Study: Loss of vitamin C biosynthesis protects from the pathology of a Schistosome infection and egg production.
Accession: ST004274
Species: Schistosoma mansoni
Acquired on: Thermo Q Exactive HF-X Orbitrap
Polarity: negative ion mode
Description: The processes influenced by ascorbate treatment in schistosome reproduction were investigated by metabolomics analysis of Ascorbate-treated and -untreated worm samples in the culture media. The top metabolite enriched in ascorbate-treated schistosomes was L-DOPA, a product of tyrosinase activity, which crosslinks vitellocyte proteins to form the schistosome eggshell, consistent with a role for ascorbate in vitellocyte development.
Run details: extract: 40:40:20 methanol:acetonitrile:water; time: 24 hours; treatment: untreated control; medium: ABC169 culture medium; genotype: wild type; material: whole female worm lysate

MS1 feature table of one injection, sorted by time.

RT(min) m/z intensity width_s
5.91 188.068 2.4e5 9
5.91 157.051 2.4e5 7
5.91 120.897 2.2e5 9
5.91 152.048 2.1e5 9
5.91 279.068 2.0e5 7
5.91 148.895 1.8e5 8
5.91 360.072 1.6e5 10
5.91 272.089 1.6e5 10
5.91 573.115 1.5e5 8
5.91 132.923 1.4e5 7
5.91 320.173 1.4e5 8
5.91 156.043 1.3e5 10
5.91 125.024 1.2e5 17
5.93 168.989 3.1e6 34
5.93 246.057 1.6e6 23
5.93 108.902 1.3e6 22
5.93 239.004 7.7e5 8
5.93 277.071 5.4e5 10
5.93 98.025 4.4e5 28
5.93 218.103 3.6e5 33
5.93 116.095 3.6e5 20
5.93 226.083 2.4e5 10
5.93 172.832 2.3e5 7
5.93 284.125 2.0e5 15
5.93 354.131 1.9e5 10
5.93 298.051 1.9e5 18
5.93 373.173 1.8e5 9
5.93 187.003 1.7e5 15
5.93 339.200 1.5e5 15
5.93 283.069 1.2e5 8
5.95 196.065 8.7e5 23
5.95 161.057 7.6e5 16
5.95 96.922 4.1e5 20
5.95 202.083 4.0e5 16
5.95 238.007 1.5e5 10
5.95 158.082 1.4e5 19
5.95 160.061 1.4e5 23
5.97 92.051 1.5e5 19
5.98 79.957 8.1e5 7
6.00 292.167 1.3e5 8
6.02 152.029 5.4e5 17
6.02 96.987 3.6e5 11
6.02 200.068 1.5e5 12
6.02 93.035 1.4e5 23
6.02 72.943 1.4e5 16
6.02 136.991 1.2e5 16
6.04 112.999 5.3e5 27
6.04 151.029 3.5e5 14
6.04 154.869 3.2e5 17
6.04 152.939 2.8e5 14
6.04 447.090 2.8e5 18
6.04 171.831 2.3e5 11
6.04 165.040 2.2e5 24
6.04 112.896 2.2e5 16
6.04 310.112 2.1e5 9
6.04 179.014 1.5e5 20
6.04 268.105 1.4e5 18
6.04 154.062 1.3e5 20
6.06 94.990 5.7e5 12
6.06 102.020 5.1e5 24
6.06 160.842 3.2e5 7
6.06 96.009 1.9e5 27
6.06 87.010 1.2e5 14
6.06 177.040 1.1e5 9
6.06 141.056 1.1e5 11
6.08 150.033 3.0e5 17
6.08 145.051 2.3e5 26
6.08 128.072 2.0e5 29
6.08 215.056 1.5e5 17
6.10 98.967 3.0e6 20
6.10 351.102 1.3e6 10
6.10 167.021 9.8e5 16
6.10 114.053 9.7e5 5
6.10 273.125 9.0e5 10
6.10 167.837 8.8e5 11
6.10 387.079 5.3e5 11
6.10 364.155 4.9e5 15
6.10 164.039 3.6e5 23
6.10 290.088 3.5e5 20
6.10 146.082 2.8e5 7
6.10 171.832 2.3e5 8
6.10 137.072 2.2e5 12
6.10 138.020 2.0e5 22
6.10 283.192 1.7e5 19
6.10 117.034 1.6e5 15
6.10 173.829 1.1e5 19
6.12 402.117 2.7e6 16
6.12 114.078 2.1e6 8
6.12 169.834 8.9e5 10
6.12 280.083 8.7e5 12
6.12 152.872 4.1e5 17
6.12 184.984 3.1e5 39
6.12 237.124 3.0e5 29
6.12 136.863 2.9e5 5
6.12 187.061 1.8e5 24
6.12 293.176 1.8e5 19
6.12 92.930 1.7e5 6
6.12 104.035 1.2e5 12
6.12 241.145 1.1e5 7
6.14 101.061 2.2e6 64
6.14 130.957 1.7e6 15
6.14 117.019 8.6e5 47
6.14 89.040 8.1e5 23
6.14 128.038 5.2e5 7
6.14 126.017 4.7e5 35
6.14 162.982 3.6e5 25
6.14 116.049 3.5e5 7
6.14 258.075 2.6e5 12
6.14 157.062 1.9e5 24
6.14 156.067 1.9e5 40
6.14 133.014 1.6e5 19
6.14 232.925 1.2e5 10
6.14 85.029 1.1e5 17
6.15 114.034 2.8e6 5
6.15 208.935 2.1e6 10
6.15 210.932 9.0e5 15
6.15 156.991 6.8e5 10
6.15 132.954 6.3e5 15
6.15 88.004 6.0e5 19
6.15 292.072 2.7e5 18
6.15 209.934 2.1e5 15
6.15 417.180 1.8e5 16
6.15 225.088 1.7e5 17
6.15 255.157 1.6e5 34
6.15 368.983 1.3e5 18
6.15 116.934 1.3e5 8
6.15 294.069 1.3e5 15
6.17 73.029 4.5e5 44
6.17 99.009 4.1e5 15
6.17 309.171 3.7e5 34
6.17 114.936 2.7e5 41
6.17 253.217 2.3e5 8
6.17 131.071 1.5e5 12
6.17 238.109 1.4e5 22
6.19 225.396 4.4e5 34
6.19 258.921 2.3e5 11
6.19 312.909 1.9e5 12
6.19 94.982 1.8e5 16
6.19 462.129 1.7e5 14
6.21 114.053 1.2e6 10
6.21 210.044 3.5e5 10
6.21 263.055 2.7e5 11
6.21 223.028 1.6e5 6
6.21 102.064 1.6e5 16
6.21 120.035 1.6e5 26
6.23 116.048 7.2e5 9
6.23 255.035 4.6e5 15
6.23 415.184 4.1e5 18
6.23 191.067 3.7e5 12
6.23 86.025 3.0e5 28
6.23 318.061 2.2e5 10
6.23 308.187 1.4e5 14
6.23 180.070 1.1e5 10
6.25 172.958 5.2e5 11
6.25 162.839 4.7e5 6
6.25 197.808 4.0e5 5
6.25 195.811 3.0e5 7
6.25 199.073 1.5e5 6
6.27 114.053 2.4e6 10
6.27 255.075 4.9e5 16
6.27 189.035 4.2e5 15
6.27 322.069 3.1e5 24
6.27 122.033 2.3e5 23
6.27 249.920 1.9e5 17
6.27 207.979 1.3e5 15
6.27 201.077 1.1e5 18
6.29 187.038 1.2e6 6
6.29 115.053 1.1e6 12
6.29 327.181 4.7e5 29
6.29 151.061 4.0e5 17
6.29 411.057 3.7e5 17
6.29 224.166 3.6e5 23
6.29 212.033 3.3e5 10
6.29 286.189 2.6e5 17
6.29 317.147 2.1e5 12
6.29 173.093 2.0e5 8
6.29 207.051 2.0e5 34
6.29 247.923 2.0e5 14
6.29 138.020 1.8e5 17
6.29 117.056 1.6e5 16
6.29 77.876 1.5e5 39
6.31 217.083 2.5e6 8
6.31 282.084 1.1e6 14
6.31 123.902 9.7e5 32
6.31 196.059 9.3e5 7
6.31 166.023 9.1e5 32
6.31 237.084 5.5e5 17
6.31 164.012 5.2e5 18
6.31 210.044 4.3e5 9
6.31 125.899 3.6e5 32
6.31 172.015 2.9e5 15
6.31 176.056 2.2e5 9
6.31 257.072 2.1e5 12
6.31 113.736 2.0e5 10
6.31 122.024 1.8e5 7
6.31 113.057 1.7e5 11
6.31 287.052 1.6e5 18
6.31 165.059 1.3e5 31
6.31 77.819 1.2e5 16
6.31 77.830 1.1e5 16
6.32 297.047 1.9e6 34
6.32 270.102 6.2e5 37
6.32 87.045 5.9e5 45
6.32 112.040 5.7e5 20
6.32 296.054 4.7e5 17
6.32 176.826 4.6e5 10
6.32 140.072 3.6e5 17
6.32 199.170 3.4e5 45
6.32 258.182 2.9e5 15
6.32 353.009 2.2e5 27
6.32 255.309 2.2e5 19
6.32 115.068 2.0e5 9
6.32 96.009 1.8e5 14
6.32 185.082 1.8e5 25
6.32 185.155 1.8e5 24
6.32 355.006 1.8e5 17
6.32 174.012 1.3e5 7
6.34 114.058 2.3e6 8
6.34 311.024 1.1e6 20
6.34 142.051 1.0e6 25
6.34 157.123 5.4e5 76
6.34 448.179 3.6e5 19
6.34 199.134 3.5e5 7
6.34 571.104 2.9e5 16
6.34 212.075 2.9e5 8
6.34 500.171 2.4e5 12
6.34 127.897 1.9e5 28
6.34 111.009 1.8e5 37
6.34 95.025 1.8e5 22
6.34 283.353 1.6e5 44
6.34 187.988 1.6e5 8
6.36 114.060 8.8e5 6
6.36 514.149 4.0e5 16
6.36 494.194 2.1e5 20
6.36 166.009 1.9e5 17
6.36 271.228 1.8e5 23
6.36 239.092 1.6e5 18
6.36 88.042 1.1e5 11
6.38 275.044 1.7e5 15
6.40 425.141 8.0e5 11
6.40 112.986 7.1e5 119
6.40 173.831 4.9e5 5
6.40 125.900 4.5e5 26
6.40 225.394 4.1e5 19
6.40 277.074 2.6e5 11
6.40 424.144 2.2e5 10
6.40 405.119 2.0e5 26
6.40 248.973 1.8e5 81
6.42 475.190 2.8e6 14
6.42 513.145 2.6e6 14
6.42 237.086 1.5e6 9
6.42 237.024 1.4e6 5
6.42 237.085 1.2e6 10
6.42 239.095 8.8e5 16
6.42 79.958 7.3e5 9
6.42 458.181 6.3e5 12
6.42 757.253 4.7e5 11
6.42 89.009 4.6e5 19
6.42 79.957 3.9e5 9
6.42 197.808 3.5e5 7
6.42 555.131 2.3e5 12
6.42 162.839 2.2e5 7
6.42 94.991 1.5e5 11
6.42 137.967 1.4e5 10
6.44 308.099 4.5e5 11
6.44 515.142 3.2e5 12
6.44 237.080 2.3e5 7
6.44 404.133 2.3e5 23
6.44 255.158 2.0e5 25
6.44 129.032 1.6e5 7
6.46 237.158 1.3e6 6
6.46 237.022 1.1e6 8
6.46 237.099 9.6e5 14
6.46 176.826 4.6e5 6
6.46 161.045 4.3e5 12
6.46 237.101 4.0e5 10
6.46 259.073 3.0e5 9
6.46 237.071 2.7e5 9
6.46 128.032 2.2e5 9
6.46 159.066 2.1e5 10
6.46 237.115 1.9e5 10
6.46 113.061 1.3e5 7
6.48 417.155 1.7e6 11
6.48 114.033 1.2e6 9
6.48 366.109 1.1e6 10
6.48 335.069 2.7e5 8
6.48 773.227 2.5e5 14
6.49 172.832 1.1e6 11
6.49 319.094 6.3e5 10
6.49 173.831 5.7e5 6
6.49 313.021 4.0e5 29
6.49 167.837 3.0e5 14
6.49 127.015 2.0e5 24
6.49 144.992 1.9e5 12
6.49 283.255 1.8e5 39
6.49 265.094 1.5e5 9
6.51 283.030 8.0e5 27
6.51 116.972 4.6e5 16
6.51 214.974 2.9e5 12
6.51 329.147 2.5e5 10
6.51 136.863 2.0e5 7
6.51 140.985 1.9e5 17
6.51 219.099 1.3e5 15
6.51 315.120 1.2e5 19
6.53 71.014 4.6e5 8
6.53 319.007 2.2e5 8
6.53 253.217 1.5e5 6
6.53 217.024 1.4e5 15
6.53 180.060 1.3e5 17
6.55 255.225 2.1e5 16
6.55 355.006 1.3e5 10
6.55 114.063 1.2e5 9
6.55 145.087 1.1e5 41
6.57 115.040 5.9e5 84
6.57 170.791 2.3e5 13
6.57 170.829 1.8e5 23
6.57 168.795 1.6e5 10
6.57 234.976 1.2e5 25
6.59 150.888 1.4e5 17
6.59 141.014 1.1e5 7
6.61 174.827 2.0e6 28
6.61 269.212 4.0e5 135
6.61 242.966 3.4e5 15
6.61 215.091 3.1e5 18
6.61 158.989 2.9e5 31
6.61 176.981 2.6e5 19
6.61 178.978 1.5e5 9
6.61 164.035 1.3e5 32
6.63 240.970 6.4e5 16
6.63 71.014 5.0e5 9
6.63 202.026 4.7e5 17
6.63 192.959 3.6e5 18
6.63 244.965 3.4e5 14
6.63 172.873 2.2e5 10
6.63 225.397 2.1e5 6
6.63 172.788 1.3e5 10
6.65 178.823 2.5e5 9
6.65 370.162 2.1e5 8
6.65 223.020 1.7e5 18
6.67 315.930 5.9e5 9
6.67 126.020 1.6e5 11
6.67 141.013 1.2e5 32
6.68 146.046 9.1e5 8
6.68 238.025 8.5e5 10
6.68 313.934 4.5e5 9
6.68 317.928 3.1e5 8
6.68 180.071 2.3e5 16
6.68 213.150 1.9e5 20
6.68 110.025 1.9e5 59
6.68 289.967 1.4e5 6
6.68 337.045 1.3e5 8
6.68 326.111 1.3e5 27
6.68 383.123 1.1e5 6
6.70 157.037 3.2e6 6
6.70 256.094 3.9e5 7
6.70 253.999 3.1e5 9
6.70 193.013 2.9e5 10
6.70 202.049 2.0e5 9
6.70 216.043 1.9e5 9
6.70 255.997 1.6e5 7
6.70 93.046 1.3e5 7
6.70 195.010 1.2e5 9
6.72 262.070 4.0e5 13
6.72 311.958 1.4e5 11
6.72 121.039 1.4e5 25
6.72 218.022 1.2e5 7
6.74 189.089 1.3e6 8
6.74 189.035 7.4e5 5
6.74 137.036 6.6e5 8
6.74 163.040 3.6e5 11
6.74 97.004 1.9e5 7
6.74 278.044 1.9e5 14
6.74 276.055 1.3e5 11
6.74 232.979 1.3e5 6
6.74 130.089 1.1e5 33
6.76 99.009 2.0e6 8
6.76 225.099 1.6e5 8
6.76 174.964 1.5e5 26
6.76 119.032 1.3e5 24
6.76 155.038 1.2e5 13
6.78 129.019 2.6e6 9
6.78 215.067 2.1e6 8
6.78 174.017 2.0e6 8
6.78 377.090 4.0e5 8
6.78 293.014 3.9e5 6
6.78 125.900 3.9e5 36
6.78 136.863 2.6e5 15
6.78 387.074 2.5e5 5
6.78 242.115 2.1e5 7
6.78 119.059 1.8e5 30
6.78 190.048 1.6e5 5
6.78 236.992 1.4e5 22
6.78 113.996 1.4e5 6
6.80 185.057 2.4e5 9
6.80 379.106 2.4e5 6
6.82 159.103 1.3e5 39
6.82 162.020 1.2e5 41
6.84 402.117 4.2e5 19
6.84 122.025 2.3e5 35
6.84 168.078 1.3e5 7
